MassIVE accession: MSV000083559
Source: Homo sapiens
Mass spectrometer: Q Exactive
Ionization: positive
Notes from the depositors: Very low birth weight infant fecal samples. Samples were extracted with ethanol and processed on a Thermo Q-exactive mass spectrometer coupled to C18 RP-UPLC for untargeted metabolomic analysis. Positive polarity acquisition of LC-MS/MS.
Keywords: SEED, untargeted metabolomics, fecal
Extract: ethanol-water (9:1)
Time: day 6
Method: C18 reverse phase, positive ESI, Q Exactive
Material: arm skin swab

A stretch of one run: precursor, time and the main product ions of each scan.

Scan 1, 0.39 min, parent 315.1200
85.0286 27
89.0598 220
97.0286 34
105.0336 144
135.0652 66
136.0613 38
149.0598 999
150.0632 94
174.9912 32
193.0023 28

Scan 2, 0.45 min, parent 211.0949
56.9653 131
87.0442 524
105.0335 515
121.0648 126
126.0550 799
149.0598 888
150.0633 101
167.0703 218
186.9912 62
211.0941 999

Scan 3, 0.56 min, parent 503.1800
140.0680 108
205.0472 343
239.7609 81
241.1044 244
274.9483 72
285.1292 139
503.1743 999

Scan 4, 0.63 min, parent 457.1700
94.1129 23
140.0679 215
239.0891 101
241.1043 135
427.0736 24
457.1704 999

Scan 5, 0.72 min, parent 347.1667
85.0280 23
149.0592 69
166.0481 20
169.0367 17
169.0490 136
203.0537 34
215.0578 19
219.0539 17
329.1249 18
347.1677 999

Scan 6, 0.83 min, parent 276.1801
74.0967 47
95.0492 126
95.0855 56
109.0649 129
223.0974 70
229.0027 242
235.1693 278
241.1074 114
252.9818 54
259.1148 999

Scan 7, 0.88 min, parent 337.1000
87.0439 13
101.0593 12
157.0858 14
160.0202 14
181.8803 13
256.2452 13
298.0624 14
337.1038 999

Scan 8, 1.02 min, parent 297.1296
170.0572 153
206.0702 43
239.0218 97
257.0330 198
267.0176 43
269.0331 67
275.0451 45
285.0279 65
287.0422 43
297.1299 999

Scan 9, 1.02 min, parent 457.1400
140.0680 223
199.0643 469
217.0750 701
227.0592 200
245.0696 999
257.0338 177
263.0797 116
297.0384 211
363.1115 176
381.1219 411

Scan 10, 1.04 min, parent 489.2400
140.0682 85
169.0172 34
187.0277 323
199.0640 82
205.0383 219
217.0747 90
311.1161 333
312.1201 78
329.1270 999
330.1299 156

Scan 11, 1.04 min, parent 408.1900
167.0703 999
168.0737 90
193.0856 72
203.0564 34
211.0965 181
221.0679 41
225.1098 123
229.1067 109
247.0751 54
249.0624 107

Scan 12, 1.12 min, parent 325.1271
87.0441 30
114.0914 143
213.1096 54
248.1033 23
307.1494 35
317.9106 24
325.1259 999

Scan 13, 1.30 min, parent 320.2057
123.0798 101
137.0596 320
139.0387 90
151.0753 100
153.0546 110
221.1174 85
239.1267 252
257.1381 276
267.1219 93
303.1412 999

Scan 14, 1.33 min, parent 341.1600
60.8945 17
87.0442 44
146.0996 21
167.0704 23
198.1228 22
236.0646 22
257.9824 42
297.9775 38
323.1462 116
341.1573 999

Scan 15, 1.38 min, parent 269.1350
185.0489 86
201.0431 184
203.0595 78
229.0383 575
245.0106 843
246.0139 160
247.0108 152
247.0489 351
251.1266 125
269.1354 999

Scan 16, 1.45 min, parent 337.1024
84.9596 17
95.0487 23
97.0645 17
109.0641 18
139.0382 19
141.0904 26
164.9435 16
184.1695 488
253.0746 19
337.1017 999

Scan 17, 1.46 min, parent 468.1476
123.0439 152
139.0392 138
155.0703 59
184.0585 43
207.0606 48
225.1098 486
267.0933 50
267.1197 392
289.0708 58
468.1479 999

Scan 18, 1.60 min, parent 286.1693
99.0441 59
104.1070 540
125.0597 76
139.0391 103
213.0735 151
239.0586 59
257.0702 60
267.1566 339
268.1599 71
286.1700 999

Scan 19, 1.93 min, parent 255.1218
99.0442 156
109.0650 149
111.0805 126
125.0599 100
139.0754 88
191.1066 94
195.1013 103
219.1022 125
237.1122 135
255.1204 999

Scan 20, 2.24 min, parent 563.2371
227.0591 98
245.0696 378
263.0801 157
267.1562 87
301.0953 999
302.0988 126
319.1065 403
319.1498 38
320.1104 47
563.2382 55

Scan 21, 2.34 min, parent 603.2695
105.0338 15
137.0596 25
227.0590 203
245.0697 999
246.0731 96
263.0801 418
264.0835 39
268.0852 15
415.1642 961
416.1674 184

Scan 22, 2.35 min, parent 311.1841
95.0855 326
99.0441 365
107.0856 374
123.0805 288
125.0598 621
125.0961 410
163.1119 311
209.1173 999
293.1743 371
311.1823 871

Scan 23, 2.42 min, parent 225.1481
71.0494 138
95.0491 185
99.0440 185
109.0647 122
123.0804 129
137.0961 155
149.0961 194
165.1273 113
207.1379 529
225.1464 999

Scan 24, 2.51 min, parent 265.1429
93.0699 128
99.0441 174
109.0649 127
119.0855 150
125.0960 137
161.0963 150
189.1120 147
205.1226 147
247.1329 255
265.1414 999

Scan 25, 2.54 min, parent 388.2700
59.0496 854
99.0441 999
109.0648 544
111.0803 527
123.0440 999
123.0804 554
125.0962 780
183.1015 959
307.1895 923
325.2003 794

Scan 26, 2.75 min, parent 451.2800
99.0441 89
123.0805 89
125.0961 152
227.1274 139
245.1382 114
251.1253 85
335.1456 140
335.1830 149
343.1754 94
451.2754 999

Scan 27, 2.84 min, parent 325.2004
93.0699 389
95.0855 417
99.0441 705
107.0855 387
109.0648 399
123.0803 468
137.0961 391
289.1792 535
307.1892 361
325.1985 999

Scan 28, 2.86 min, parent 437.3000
93.0700 484
95.0856 714
97.1012 471
107.0855 558
109.1010 485
123.0804 499
125.0961 999
189.1121 725
321.1662 625
419.2847 512

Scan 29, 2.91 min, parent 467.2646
97.0993 153
125.0942 264
189.1120 231
227.1278 322
245.1381 280
251.1252 999
252.1288 139
265.1406 133
293.1355 145
467.2691 243

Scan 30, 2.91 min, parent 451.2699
125.0938 98
165.0899 79
251.1252 169
309.1656 125
335.1826 999
336.1860 189
377.1932 130
393.2253 277
394.2283 74
451.2694 968

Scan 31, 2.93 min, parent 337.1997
93.0699 86
95.0854 85
99.0441 99
107.0854 114
109.0648 85
123.0803 94
125.0960 106
149.0962 83
209.1171 95
337.1977 999

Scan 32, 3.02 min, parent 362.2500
81.0701 686
95.0855 976
107.0856 732
121.1012 686
123.0805 804
125.0961 894
155.1067 642
167.0705 999
291.1950 994
309.2054 724

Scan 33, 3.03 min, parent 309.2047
99.0441 592
99.0804 338
109.1012 515
123.0804 433
127.1117 576
205.1223 556
223.1329 418
248.1642 342
291.1943 626
309.2032 999

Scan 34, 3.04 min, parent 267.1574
81.0700 73
95.0856 77
99.0441 63
107.0855 70
121.1012 59
153.0910 105
207.1370 57
209.1172 85
249.1482 95
267.1564 999

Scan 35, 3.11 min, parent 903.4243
227.0592 83
241.0748 35
245.0695 310
263.0801 126
283.0847 96
301.0951 263
302.0983 35
319.1077 34
471.1901 999
472.1933 192

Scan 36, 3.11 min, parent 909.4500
59.0496 29
125.0961 35
189.1119 33
233.0760 314
289.1022 94
307.1123 46
455.2248 391
456.2293 87
477.2071 999
478.2105 205

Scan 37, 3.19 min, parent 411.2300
85.0649 183
93.0699 129
99.0441 209
107.0855 162
121.1012 154
123.0805 122
125.0961 209
127.1117 155
167.1068 202
411.2349 999

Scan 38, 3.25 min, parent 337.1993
81.0700 140
93.0700 164
95.0855 161
107.0855 175
109.0649 175
109.1012 134
125.0961 239
167.1068 139
319.1892 127
337.1982 999

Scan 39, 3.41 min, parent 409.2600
59.0496 269
81.0701 417
95.0855 322
97.1012 289
99.0441 286
107.0855 282
125.0962 383
257.0445 350
333.1696 256
409.2567 999

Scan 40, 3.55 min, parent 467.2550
93.0700 108
95.0856 122
99.0440 138
107.0856 143
109.1012 95
121.1012 98
123.0804 95
125.0961 116
223.1319 98
467.2597 999

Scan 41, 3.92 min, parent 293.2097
71.0859 117
81.0700 141
95.0492 195
95.0855 127
107.0856 99
149.0597 231
151.1117 188
165.1274 139
275.1999 152
293.2089 999

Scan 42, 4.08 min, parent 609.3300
81.0700 679
89.0598 676
95.0854 616
107.0856 562
109.0648 511
109.1013 608
125.0961 999
133.1012 485
211.0942 575
455.2270 600

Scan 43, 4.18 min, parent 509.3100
81.0699 802
89.0597 832
93.0700 668
95.0856 838
107.0854 903
109.1012 999
121.1011 669
125.0960 968
127.1117 713
287.1634 671

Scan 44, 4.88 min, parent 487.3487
89.0576 71
95.0833 74
121.0622 65
137.1297 65
165.0880 77
315.1801 77
423.3259 242
424.3291 83
469.3313 999
470.3347 350

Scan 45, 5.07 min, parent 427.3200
57.0704 122
69.0703 130
81.0701 222
95.0857 263
107.0856 127
109.1012 159
121.1013 121
340.2763 249
381.3155 375
427.3148 999

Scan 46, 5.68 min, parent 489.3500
95.0856 42
196.1413 46
233.1149 999
234.1186 121
249.0680 43
305.1309 99
361.1928 270
417.2539 169
473.3206 121
489.3548 276

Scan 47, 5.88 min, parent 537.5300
99.0443 44
175.1122 18
193.1231 17
211.1329 18
281.2949 311
282.2782 999
283.2825 168
299.3052 195
300.3086 34
537.5363 59

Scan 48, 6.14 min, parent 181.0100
57.9353 40
98.9613 104
116.9720 999
117.9809 46
125.9722 46
139.0979 29
139.9880 893
140.0819 27
140.9959 182
164.0820 73

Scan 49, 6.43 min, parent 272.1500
124.0871 79
148.0869 57
149.0712 40
162.9979 44
182.0827 34
189.1138 50
230.1406 496
231.1230 394
232.0692 857
272.1502 999

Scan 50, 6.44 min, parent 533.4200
64.9777 49
135.8654 34
249.1459 999
250.1501 149
361.7956 51
376.3959 38
429.2784 39
472.7631 42
533.4161 190

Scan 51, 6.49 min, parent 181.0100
98.9613 107
116.9719 999
125.9721 52
138.1025 54
139.0978 41
139.9879 899
140.0819 69
140.9959 169
141.0659 41
164.0817 71

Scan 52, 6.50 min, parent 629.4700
57.0340 47
59.0496 258
87.0442 34
89.0600 29
115.0752 48
117.0915 30
317.1343 44
317.1718 999
318.1757 152
629.4746 120

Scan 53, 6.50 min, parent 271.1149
90.9768 41
124.0869 40
135.0028 70
148.0872 39
162.9980 149
184.8891 67
225.1105 56
230.1403 612
231.1243 193
271.1153 999

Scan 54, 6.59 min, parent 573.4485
64.9779 22
90.9765 16
110.1087 14
193.1250 13
202.8097 13
233.1147 999
234.1175 123
240.7998 15
369.7039 14
573.4454 205

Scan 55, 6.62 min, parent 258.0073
80.9481 23
87.9771 999
90.9770 91
104.0083 824
105.0037 109
124.0866 19
147.0141 179
148.0093 52
155.9642 24
190.0200 210

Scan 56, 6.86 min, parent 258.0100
80.9480 118
87.9771 999
90.9768 86
104.0083 742
105.0036 83
120.9870 39
122.9831 20
147.0139 161
148.0094 59
190.0198 238

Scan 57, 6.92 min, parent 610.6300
91.0575 184
281.2952 306
282.2780 999
283.2825 171
299.3051 318
309.3259 388
310.3091 892
311.3146 203
327.3369 190
565.5670 258

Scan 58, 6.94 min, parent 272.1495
90.9764 48
135.0027 142
148.0867 58
149.0711 65
162.9972 115
230.1403 545
231.1237 211
231.1437 57
232.0692 184
272.1499 999

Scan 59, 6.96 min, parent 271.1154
90.9766 94
124.0866 88
135.0029 355
148.0869 69
149.0705 93
162.9979 242
184.8890 68
230.1401 931
231.1244 364
271.1145 999

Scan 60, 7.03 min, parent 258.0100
80.9480 150
87.9770 999
90.9766 96
104.0083 709
105.0035 104
120.9874 36
147.0141 162
148.0093 47
155.9640 34
190.0198 229

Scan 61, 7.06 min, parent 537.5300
64.9778 142
87.9769 51
90.9767 155
162.9977 63
281.2956 344
282.2778 999
282.3047 54
283.2829 203
299.0602 82
299.3052 289

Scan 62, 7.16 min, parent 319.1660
54.0089 15
64.9777 42
80.9482 32
82.9451 227
90.9765 31
181.2094 18
184.8889 196
252.8763 24
258.8746 19
319.1663 999

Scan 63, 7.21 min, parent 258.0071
80.9480 127
87.9771 999
90.9768 86
104.0083 624
105.0036 90
120.9870 40
147.0140 143
148.0094 49
155.9644 45
190.0197 220

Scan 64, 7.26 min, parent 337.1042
64.9777 5
90.9767 129
132.9876 7
158.9642 71
172.0864 14
184.8888 16
226.9517 43
337.1042 999

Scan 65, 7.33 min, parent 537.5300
64.9778 55
167.0561 42
230.9842 35
281.2948 288
282.2780 999
282.3049 46
283.2823 107
299.0612 64
299.3064 200
300.3082 37

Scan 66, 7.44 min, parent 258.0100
80.9480 91
87.9771 999
90.9767 57
104.0083 701
105.0035 108
120.9870 46
122.9831 18
147.0141 129
148.0092 46
190.0199 211

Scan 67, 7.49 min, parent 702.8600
59.0498 19
89.0599 26
90.9767 449
144.1779 18
158.9642 542
175.9194 19
226.9517 999
227.9563 28
294.9391 23
362.9255 125

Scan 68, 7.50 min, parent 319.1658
50.0613 12
64.9779 33
82.9452 145
90.9767 20
103.8880 15
182.8944 26
184.8893 188
319.1664 999

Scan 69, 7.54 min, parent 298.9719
87.9771 139
89.0598 89
90.9767 366
104.0084 102
135.0029 61
162.9978 999
164.0012 51
184.8887 191
190.0202 81
230.9856 93

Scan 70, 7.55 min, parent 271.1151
90.9765 93
124.0868 78
135.0029 328
148.0870 72
149.0711 95
162.9982 243
184.8900 63
230.1403 982
231.1243 473
271.1150 999

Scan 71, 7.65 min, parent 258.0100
80.9480 83
87.9771 999
90.9768 75
104.0083 757
105.0035 118
105.0108 19
120.9872 38
147.0142 158
148.0093 53
190.0197 185

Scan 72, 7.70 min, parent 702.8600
90.9766 496
158.9641 573
159.9675 13
226.9516 999
227.9549 35
294.9383 45
362.9263 133
430.9139 24

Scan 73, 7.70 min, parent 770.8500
90.9767 483
158.9642 546
159.9675 13
226.9517 999
227.9552 32
294.9383 33
362.9265 141
430.9131 52

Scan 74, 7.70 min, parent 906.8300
90.9766 365
158.9641 452
159.9673 10
226.9516 999
227.9550 30
294.9380 30
362.9266 171
430.9139 108
498.9022 12

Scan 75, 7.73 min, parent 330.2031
124.0869 168
204.8726 193
207.1241 221
208.8834 160
226.8780 387
244.8888 385
264.8726 403
266.8729 999
282.8829 173
284.8834 629

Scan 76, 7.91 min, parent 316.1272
84.9597 24
105.0335 175
106.0367 15
149.0598 999
150.0631 147
248.9005 24
250.9013 19
252.8957 16
268.9121 21
270.9053 16
